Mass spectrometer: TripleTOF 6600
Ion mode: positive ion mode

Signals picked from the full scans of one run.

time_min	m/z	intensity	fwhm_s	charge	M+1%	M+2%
1.51	373.206	9.7e3	5	1	18	3
1.51	346.153	9.6e3	7	1	24	-
1.51	199.179	8.9e3	5	1	12	-
1.51	694.307	6.7e3	5	1	38	40
1.51	215.636	5.6e3	4	2	44	-
1.51	295.248	5.1e3	7	1	10	-
1.51	181.168	5.0e3	5	1	14	-
1.51	129.114	2.9e3	5	-	-	-
1.51	689.302	2.5e3	5	1	57	-
1.51	376.247	2.3e3	5	1	19	-
1.51	217.189	1.8e3	6	1	15	-
1.51	229.116	1.7e3	4	-	-	-
1.51	235.199	1.3e3	6	-	-	-
1.51	782.199	1.2e3	5	1	72	85
1.51	251.600	1.1e3	4	2	31	-
1.51	201.121	1.1e3	5	-	-	-
1.53	187.142	6.1e3	4	1	11	-
1.53	470.255	3.0e3	4	1	19	-
1.53	660.360	2.8e3	4	1	41	59
1.53	215.137	2.6e3	4	-	-	-
1.53	676.333	1.9e3	4	1	35	-
1.53	243.614	1.6e3	4	2	30	-
1.54	405.202	2.5e3	14	1	28	-
1.58	404.207	3.0e3	5	-	-	-
1.64	181.168	8.2e3	4	1	13	-
1.64	694.306	7.6e3	4	1	31	37
1.64	660.359	6.1e3	4	1	44	49
1.64	689.303	3.7e3	4	1	56	-
1.64	129.114	3.7e3	4	-	-	-
1.64	160.132	3.6e3	6	1	11	-
1.64	676.333	3.5e3	4	1	40	12
1.64	217.189	1.9e3	4	-	-	-
1.64	235.200	1.2e3	5	-	-	-
1.65	120.109	1.7e3	4	-	-	-
1.65	349.161	1.5e3	6	1	16	-
1.65	111.103	1.3e3	4	-	-	-
1.65	141.137	1.3e3	4	-	-	-
1.65	385.137	1.2e3	6	1	17	79
1.65	782.197	1.0e3	4	-	-	-
1.72	289.986	4.0e3	4	1	7	-
1.72	271.975	2.0e3	4	1	7	-
1.77	213.100	1.4e3	5	2	22	-
1.77	425.191	1.2e3	5	1	22	-
1.80	347.227	6.6e3	4	1	18	-
1.80	260.195	5.1e3	4	1	13	-
1.80	174.117	2.7e3	4	2	17	-
1.80	371.098	1.6e3	109	1	41	-
1.82	207.031	2.2e3	118	-	-	-
1.83	307.221	3.7e3	9	-	-	-
1.83	324.082	2.2e3	6	1	12	-
1.84	223.062	8.0e3	111	1	21	-
1.86	300.124	1.0e3	11	-	-	-
1.93	299.073	4.4e3	96	-	-	-
1.95	172.095	2.0e3	5	1	11	-
1.95	225.058	1.5e3	61	-	-	-
1.95	300.071	1.1e3	90	-	-	-
1.98	293.830	1.8e3	6	3	41	-
2.02	336.118	1.1e3	5	-	-	-
2.06	303.652	3.6e3	4	2	35	-
2.06	253.152	1.3e3	5	2	24	-
2.09	305.645	1.3e3	5	-	-	-
2.11	388.216	1.1e3	5	1	22	-
2.13	199.179	4.0e3	5	1	12	-
2.13	691.299	3.6e3	4	1	66	21
2.13	346.153	3.1e3	6	-	-	-
2.13	181.168	2.6e3	4	1	13	-
2.13	676.333	1.9e3	4	1	34	-
2.13	160.132	1.5e3	7	1	8	-
2.13	347.158	1.4e3	7	1	15	63
2.13	660.359	1.3e3	4	1	46	30
2.13	129.114	1.2e3	4	-	-	-
2.15	283.492	4.6e3	6	3	47	-
2.15	431.210	2.2e3	7	1	23	5
2.15	424.733	1.8e3	6	2	45	-
2.20	406.184	4.4e3	5	1	19	7
2.20	569.246	3.6e3	5	1	30	9
2.20	304.101	1.3e3	5	2	30	-
2.23	307.221	2.0e3	8	1	14	5
2.23	225.056	1.2e3	6	-	-	-
2.26	311.122	1.8e3	5	1	15	-
2.26	293.111	1.5e3	5	1	16	-
2.27	208.152	2.2e3	4	1	12	-
2.31	404.207	1.5e3	7	1	29	-
2.33	262.481	6.0e3	5	3	43	-
2.33	402.223	4.9e3	5	2	43	-
2.34	310.140	2.5e3	4	2	32	-
2.34	637.282	1.4e3	5	1	33	-
2.34	327.143	1.3e3	5	2	27	-
2.36	554.242	6.4e3	5	1	26	6
2.36	332.118	4.4e3	5	2	31	-
2.36	439.216	4.0e3	5	1	21	5
2.36	340.103	1.8e3	6	2	30	-
2.36	647.259	1.5e3	5	1	32	-
2.36	221.748	1.4e3	5	3	33	-
2.36	304.141	1.3e3	3	2	30	-
2.38	189.041	3.6e3	4	-	-	-
2.38	286.144	2.3e3	5	1	22	-
2.40	258.660	9.7e3	4	2	27	-
2.40	403.227	3.6e3	4	-	-	-
2.40	516.310	1.9e3	4	1	33	-
